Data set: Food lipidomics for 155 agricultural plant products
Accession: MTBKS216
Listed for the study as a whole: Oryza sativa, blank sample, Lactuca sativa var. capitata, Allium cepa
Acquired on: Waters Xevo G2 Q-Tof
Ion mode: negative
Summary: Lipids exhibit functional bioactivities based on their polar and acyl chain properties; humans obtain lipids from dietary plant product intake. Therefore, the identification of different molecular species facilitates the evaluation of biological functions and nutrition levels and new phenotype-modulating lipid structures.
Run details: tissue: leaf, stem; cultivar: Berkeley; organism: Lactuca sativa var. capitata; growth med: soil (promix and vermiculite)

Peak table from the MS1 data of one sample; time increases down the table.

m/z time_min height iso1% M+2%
696.4784 8.45 6.2e2 - -
937.5360 8.45 2.6e2 - -
939.5577 8.45 2.3e2 - -
106.0421 8.45 1.8e2 - -
137.0334 8.45 1.6e2 - -
739.4459 8.45 1.6e2 - -
793.4410 8.46 3.3e2 - -
1022.8554 8.46 1.6e2 - -
870.6056 8.47 2.7e2 - -
120.0581 8.47 1.8e2 - -
692.4400 8.47 1.8e2 - -
110.0245 8.48 2.6e2 - -
756.4463 8.48 1.9e2 - -
694.4540 8.48 5.0e2 - -
130.0396 8.48 2.4e2 - -
792.4234 8.48 1.8e2 - -
938.5203 8.48 1.8e2 - -
124.0500 8.49 1.7e2 - -
148.0510 8.50 1.8e2 - -
951.5005 8.50 1.6e2 90 -
802.5451 8.53 2.0e2 - -
142.8819 8.53 3.3e2 - -
691.4395 8.54 4.8e2 - -
696.4740 8.54 4.9e2 - -
320.7129 8.55 2.7e2 - -
939.5347 8.55 2.1e2 - -
148.0534 8.56 1.9e2 - -
793.4503 8.56 1.8e2 - -
937.5274 8.56 1.8e2 - -
937.5169 8.57 3.0e2 - -
670.4465 8.57 2.5e2 - -
107.0243 8.57 2.3e2 - -
833.4981 8.58 3.6e2 - -
195.8093 8.58 3.2e2 - -
146.9653 8.58 1.7e2 - -
829.7125 8.59 2.3e2 70 -
780.4378 8.59 1.7e2 - -
320.7211 8.60 2.3e2 - -
951.4972 8.60 1.8e2 - -
485.2872 8.60 1.6e2 - -
106.0394 8.61 2.2e2 - -
122.0360 8.62 1.5e2 - -
144.8815 8.62 5.0e2 - -
696.4647 8.62 4.4e2 - -
791.4045 8.62 2.7e2 - -
187.9406 8.62 1.6e2 - -
182.8369 8.63 2.0e2 - -
734.4594 8.63 1.6e2 - -
142.8804 8.63 2.2e2 - -
670.4592 8.63 1.6e2 - -
694.4488 8.63 3.1e2 - -
729.4386 8.63 2.3e2 - -
322.7224 8.64 3.2e2 - -
142.8851 8.64 2.0e2 - -
802.5501 8.64 1.8e2 - -
672.4759 8.65 6.2e2 - -
697.4771 8.65 2.6e2 - -
123.0545 8.65 2.5e2 - -
795.4517 8.65 1.9e2 - -
110.0362 8.65 1.8e2 - -
937.5229 8.66 3.9e2 77 -
136.0498 8.66 1.5e2 - -
757.4584 8.67 1.5e2 - -
106.0433 8.67 2.0e2 - -
939.5394 8.67 1.6e2 - -
124.0526 8.68 2.0e2 - -
696.4693 8.68 5.2e2 - -
697.4862 8.68 4.1e2 - -
195.8088 8.68 3.8e2 - -
670.4384 8.68 2.2e2 - -
791.4096 8.68 2.7e2 - -
753.4374 8.68 2.6e2 - -
792.4114 8.69 2.2e2 - -
669.4468 8.69 5.2e2 - -
320.7164 8.70 3.0e2 - -
937.5454 8.70 2.6e2 89 -
485.2822 8.70 1.5e2 - -
136.0498 8.71 2.6e2 - -
789.4145 8.71 2.3e2 - -
221.8445 8.71 1.7e2 - -
182.8371 8.71 1.6e2 - -
951.5230 8.71 1.5e2 - -
617.6350 8.72 3.4e2 - -
753.4229 8.72 3.7e2 - -
106.0417 8.72 2.2e2 - -
219.8462 8.72 1.7e2 - -
697.4751 8.74 3.8e2 - -
322.7157 8.74 4.1e2 - -
197.8085 8.76 5.9e2 - -
144.8825 8.76 3.0e2 - -
142.8818 8.76 2.6e2 - -
127.0483 8.76 1.8e2 - -
673.4666 8.76 1.7e2 - -
975.8052 8.77 3.9e2 - -
123.0582 8.77 2.8e2 - -
162.8395 8.77 1.5e2 - -
130.0422 8.77 1.9e2 - -
758.4483 8.77 1.7e2 - -
144.8802 8.77 4.0e2 - -
952.5322 8.77 2.2e2 - -
691.4263 8.78 4.0e2 - -
195.8107 8.78 4.0e2 - -
197.8119 8.78 3.4e2 - -
219.8454 8.78 1.6e2 - -
182.8331 8.78 3.1e2 - -
780.4562 8.78 2.6e2 - -
946.7703 8.78 1.5e2 - -
485.2859 8.78 1.5e2 - -
672.4690 8.79 5.8e2 - -
669.4477 8.79 4.8e2 - -
138.0188 8.79 1.6e2 - -
320.7174 8.80 3.2e2 - -
756.4579 8.80 2.2e2 - -
976.8228 8.80 2.8e2 - -
124.0532 8.81 1.7e2 - -
160.8416 8.81 1.7e2 - -
199.8048 8.81 2.9e2 - -
696.4669 8.82 4.8e2 - -
692.4422 8.82 1.8e2 - -
123.0565 8.83 2.3e2 - -
670.4432 8.83 2.6e2 - -
136.0577 8.83 2.0e2 - -
322.7161 8.84 2.2e2 - -
1039.8195 8.84 1.6e2 - -
791.4140 8.84 3.8e2 - -
142.8810 8.84 2.2e2 - -
591.6100 8.85 6.6e2 - -
148.0490 8.85 2.1e2 - -
137.0341 8.85 1.5e2 - -
756.4386 8.86 3.8e2 - -
759.4531 8.86 1.7e2 - -
139.0050 8.87 2.9e2 - -
106.0414 8.87 1.9e2 - -
231.9290 8.87 1.7e2 - -
694.4557 8.87 4.6e2 - -
1049.8323 8.87 2.4e2 - -
182.8392 8.88 2.7e2 - -
951.5203 8.88 2.0e2 - -
672.4747 8.88 5.5e2 - -
696.4657 8.88 5.3e2 - -
123.0560 8.89 2.6e2 - -
756.4476 8.89 2.6e2 - -
937.5310 8.89 4.5e2 - -
692.4462 8.89 2.5e2 - -
137.0328 8.89 1.6e2 - -
146.9673 8.90 2.4e2 - -
673.4735 8.90 2.1e2 - -
197.8068 8.90 2.3e2 - -
698.4921 8.91 1.6e2 - -
144.8795 8.91 3.2e2 - -
793.4220 8.91 2.1e2 - -
107.0224 8.92 5.0e2 - -
672.4655 8.92 4.8e2 - -
134.0348 8.92 3.2e2 - -
182.8351 8.92 1.6e2 - -
106.0381 8.93 1.9e2 - -
137.0321 8.93 2.1e2 - -
757.4470 8.94 1.6e2 - -
697.4785 8.94 3.1e2 - -
673.4826 8.94 2.9e2 - -
320.7185 8.94 3.8e2 - -
939.5539 8.94 2.8e2 - -
793.4329 8.94 2.2e2 - -
123.0549 8.94 1.8e2 - -
952.5284 8.95 1.9e2 - -
224.8996 8.95 1.6e2 - -
123.0586 8.96 1.8e2 - -
691.4372 8.97 2.3e2 - -
195.8079 8.98 3.4e2 - -
322.7145 8.98 3.4e2 - -
758.4719 8.98 2.4e2 - -
672.4680 8.99 4.5e2 - -
951.5170 8.99 2.5e2 - -
691.4236 8.99 2.2e2 - -
219.8536 8.99 2.2e2 - -
123.0537 8.99 2.1e2 - -
938.5444 9.00 3.7e2 - -
691.4394 9.00 2.2e2 - -
696.4722 9.01 4.7e2 - -
937.5357 9.01 3.5e2 - -
756.4603 9.01 1.6e2 - -
197.8085 9.01 4.6e2 - -
106.0410 9.02 3.5e2 - -
182.8378 9.02 2.8e2 - -
245.9501 9.02 2.5e2 - -
157.9308 9.02 1.7e2 - -
123.0575 9.02 1.6e2 - -
672.4634 9.03 5.2e2 - -
732.4365 9.03 2.7e2 - -
320.7131 9.03 3.0e2 - -
195.8092 9.04 3.0e2 - -
137.0332 9.04 2.1e2 - -
951.5137 9.04 1.6e2 - -
146.9669 9.04 1.6e2 - -
691.4214 9.05 5.4e2 23 -
322.7176 9.05 2.6e2 - -
952.5242 9.05 1.9e2 79 -
169.8761 9.05 1.6e2 - -
793.4368 9.06 2.5e2 - -
146.9646 9.07 2.2e2 - -
